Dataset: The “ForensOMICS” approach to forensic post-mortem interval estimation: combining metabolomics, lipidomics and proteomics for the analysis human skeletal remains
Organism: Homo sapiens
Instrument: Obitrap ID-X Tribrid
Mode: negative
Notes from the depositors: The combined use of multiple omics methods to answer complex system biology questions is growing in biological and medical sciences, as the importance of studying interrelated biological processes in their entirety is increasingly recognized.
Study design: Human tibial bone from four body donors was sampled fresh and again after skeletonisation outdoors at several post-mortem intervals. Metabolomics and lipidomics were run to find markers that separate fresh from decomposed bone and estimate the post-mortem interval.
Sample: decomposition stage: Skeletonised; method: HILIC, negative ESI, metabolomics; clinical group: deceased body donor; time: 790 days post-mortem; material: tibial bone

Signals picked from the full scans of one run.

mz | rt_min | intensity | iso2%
719.335 | 1.67 | 5.9e4 | -
507.216 | 1.67 | 5.6e4 | -
487.148 | 1.67 | 4.3e4 | -
493.239 | 1.68 | 1.2e5 | -
354.127 | 1.68 | 1.1e5 | -
456.207 | 1.68 | 1.1e5 | -
554.293 | 1.68 | 1.1e5 | -
485.235 | 1.68 | 9.5e4 | -
709.351 | 1.68 | 9.2e4 | -
385.171 | 1.68 | 9.1e4 | -
665.325 | 1.68 | 8.8e4 | -
388.171 | 1.68 | 8.7e4 | -
444.208 | 1.68 | 8.7e4 | -
709.387 | 1.68 | 8.6e4 | -
572.303 | 1.68 | 8.5e4 | -
610.282 | 1.68 | 8.5e4 | -
552.277 | 1.68 | 8.4e4 | -
355.247 | 1.68 | 8.3e4 | -
653.326 | 1.68 | 8.1e4 | -
604.110 | 1.68 | 8.1e4 | -
436.218 | 1.68 | 7.4e4 | -
628.090 | 1.68 | 6.9e4 | -
515.225 | 1.68 | 6.7e4 | -
662.315 | 1.68 | 6.6e4 | -
462.211 | 1.68 | 5.5e4 | -
623.349 | 1.68 | 4.3e4 | -
368.192 | 1.69 | 1.2e5 | -
511.287 | 1.69 | 1.2e5 | -
384.187 | 1.69 | 1.2e5 | -
656.086 | 1.69 | 1.1e5 | -
367.160 | 1.69 | 1.1e5 | -
652.329 | 1.69 | 1.0e5 | -
580.307 | 1.69 | 9.2e4 | -
494.969 | 1.69 | 9.2e4 | -
651.345 | 1.69 | 9.1e4 | -
424.964 | 1.69 | 9.0e4 | -
535.264 | 1.69 | 8.9e4 | -
625.331 | 1.69 | 8.2e4 | -
458.224 | 1.69 | 8.0e4 | -
408.187 | 1.69 | 8.0e4 | -
